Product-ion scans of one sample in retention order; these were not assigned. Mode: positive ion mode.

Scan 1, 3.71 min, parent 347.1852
{314.1875=6997;299.1635=953;281.1536=2671;241.1585=10000;214.1351=1333;213.1268=1166;199.1115=2324;187.1111=596;163.0750=1473;114.0914=1364}

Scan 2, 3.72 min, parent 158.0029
{135.9451=991;128.9507=2054;125.0025=9165;117.9595=528;115.9641=1420;106.9921=10000;97.0078=3142;78.9974=2028;74.9380=569;55.9350=1699}

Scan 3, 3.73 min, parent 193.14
{193.1414=1080;120.0524=1620;119.0492=10000;100.0759=764}

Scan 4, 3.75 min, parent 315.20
{297.1838=714;269.1893=1237;269.1534=801;241.1583=875;227.1426=842;213.1269=754;199.1116=989;187.1122=684;185.1318=706;153.0180=10000}

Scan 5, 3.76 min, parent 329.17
{329.1725=1713;283.1694=2964;265.1581=10000;255.1745=3118;253.1581=1754;225.1272=4534;223.1116=5161;199.1110=1836;197.0959=6416;173.0956=3308}

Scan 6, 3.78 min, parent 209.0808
{209.0803=3115;203.9379=919;192.0736=782;191.0699=10000;181.0855=2563;163.0750=4312;139.0751=647}

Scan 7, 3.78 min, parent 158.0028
{146.9610=547;135.9451=1151;128.9506=2137;125.0024=9751;115.9641=1453;106.9921=10000;97.0078=3081;78.9974=2075;74.9380=598;55.9350=1597}

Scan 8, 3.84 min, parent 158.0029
{135.9452=909;128.9507=1945;125.0025=10000;117.9596=541;115.9641=1439;106.9921=9800;97.0079=3171;78.9975=1979;74.9380=539;55.9350=1586}

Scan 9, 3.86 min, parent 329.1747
{329.1712=1349;283.1688=5239;265.1583=9038;225.1272=2120;223.1115=2141;213.1267=1707;211.1115=6875;199.1116=1495;197.0959=10000;173.0961=1478}

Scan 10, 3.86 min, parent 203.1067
{203.1065=10000;188.0831=2084;185.0960=691;175.1116=2517;175.0754=928;174.0674=998;157.1010=1204;147.1167=1208;107.0493=867;84.9601=746}

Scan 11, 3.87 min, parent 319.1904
{301.1795=2683;283.1690=3359;271.1687=2196;241.1584=3093;241.1218=1924;215.1064=3047;190.0942=2030;189.0908=10000;175.0752=1425;95.0861=1353}

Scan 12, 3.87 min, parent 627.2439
{413.1583=5781;369.1332=10000;341.1377=5146;313.1431=4719;313.1060=4841;309.1112=2502;281.1168=2908;253.1217=3000;253.0853=4768;151.0391=4485}

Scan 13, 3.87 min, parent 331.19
{313.1801=961;266.1615=854;198.0991=864;181.1221=830;177.0909=2152;163.1114=1525;163.0752=10000;135.0805=2075;125.0962=1678;109.1014=1146}

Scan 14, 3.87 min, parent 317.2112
{317.2106=6353;255.1741=1749;247.1688=3665;179.1066=3259;165.0910=1685;163.1116=1406;163.0752=10000;135.0803=2739;123.1169=1882;107.0857=1304}

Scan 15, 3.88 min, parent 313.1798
{313.1793=7725;295.1694=4680;255.1371=4160;243.1010=4446;229.1212=3979;229.0858=9517;215.1067=3540;213.1273=5347;177.0909=3455;163.0751=10000}

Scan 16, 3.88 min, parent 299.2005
{299.2004=4841;229.1231=2695;215.1064=2708;203.1065=5669;163.0752=10000;133.1011=2622;123.1169=5854;109.1015=3164;95.0860=2886;81.0703=2408}

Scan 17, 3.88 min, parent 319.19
{301.1793=3176;283.1693=3391;241.1588=3384;215.1068=4382;203.1066=9077;189.0910=10000;175.1119=3149;135.1168=3569;133.1009=3140;107.0857=2822}

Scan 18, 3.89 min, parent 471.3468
{205.1585=10000;201.1636=4688;189.1634=2673;187.1482=2563;177.1638=3916;175.1481=2983;121.1012=2542;119.0857=3022;107.0858=2465;95.0859=2019}

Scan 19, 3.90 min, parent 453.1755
{281.1016=2388;255.0858=1482;237.0755=3223;193.0495=10000;155.0701=9473;149.0233=3699;127.0754=877;111.0443=2196;83.0496=1617;55.0549=976}

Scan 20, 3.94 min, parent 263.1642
{161.0957=916;147.0805=1100;133.1012=1198;123.0442=10000;119.0857=724;105.0703=641;95.0860=683;81.0704=842;69.0705=698;67.0549=670}

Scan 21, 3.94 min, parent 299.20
{299.2003=5791;281.1896=5024;267.1742=8872;239.1429=6260;211.1118=7798;199.1118=5249;197.0961=10000;173.0964=6177;163.0755=5054;147.0803=6636}

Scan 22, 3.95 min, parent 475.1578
{475.1568=10000;271.8697=180;165.0912=451;114.0915=391;50.0708=178}

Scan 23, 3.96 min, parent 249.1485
{249.1484=10000;203.1430=7827;175.1479=2576;175.1120=1835;161.1322=1720;161.0961=5562;145.1012=4124;107.0858=5952;97.0651=4316;69.0705=1708}

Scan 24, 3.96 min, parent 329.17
{329.1733=1019;283.1691=10000;229.1223=4326;227.1068=990;213.0908=1991;203.1062=1122;201.0908=977;189.0911=8291;163.0753=1655;95.0860=2209}

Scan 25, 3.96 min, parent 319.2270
{283.2051=5815;215.1064=6147;171.1167=7100;159.1170=6636;145.1011=9502;131.0856=10000;119.0857=6143;105.0702=9604;95.0859=5933;93.0703=5610}

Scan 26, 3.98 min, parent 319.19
{283.2058=2002;215.1064=2749;165.0545=10000;159.1168=2364;150.0629=2134;149.0596=3070;145.1011=2754;131.0855=2904;105.0701=2705;95.0858=2201}

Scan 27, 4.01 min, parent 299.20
{299.1996=3018;267.1740=10000;215.1436=1036;201.1267=1237;197.1323=1040;187.1114=1098;173.0961=2135;161.0965=977;147.0802=1006;109.1014=961}

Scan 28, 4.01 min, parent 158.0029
{135.9453=868;128.9508=1752;125.0026=9590;117.9597=662;115.9643=1414;106.9922=10000;102.0916=738;97.0080=2981;78.9975=1976;55.9351=1439}

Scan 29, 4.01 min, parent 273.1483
{255.1377=4458;237.1272=986;228.1465=585;227.1429=10000;213.0909=674;185.0958=811;171.0801=1510;159.0807=598;121.0651=545;69.0705=800}

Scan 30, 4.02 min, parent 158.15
{158.1538=1705;135.9452=1243;128.9507=2401;125.0025=9702;117.9596=777;106.9922=10000;102.0916=781;97.0079=3179;78.9975=2042;55.9351=1967}

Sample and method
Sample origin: Euphorbiaceae
MS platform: Q-Exactive Plus
Preparation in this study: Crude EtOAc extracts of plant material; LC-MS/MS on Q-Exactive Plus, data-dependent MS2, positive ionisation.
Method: Q-Exactive Plus, ddMS2, positive mode
Material: plant crude extract
Setting: New Caledonia
Extract: ethyl acetate
Title: New Caledonian Euphorbiaceae part2
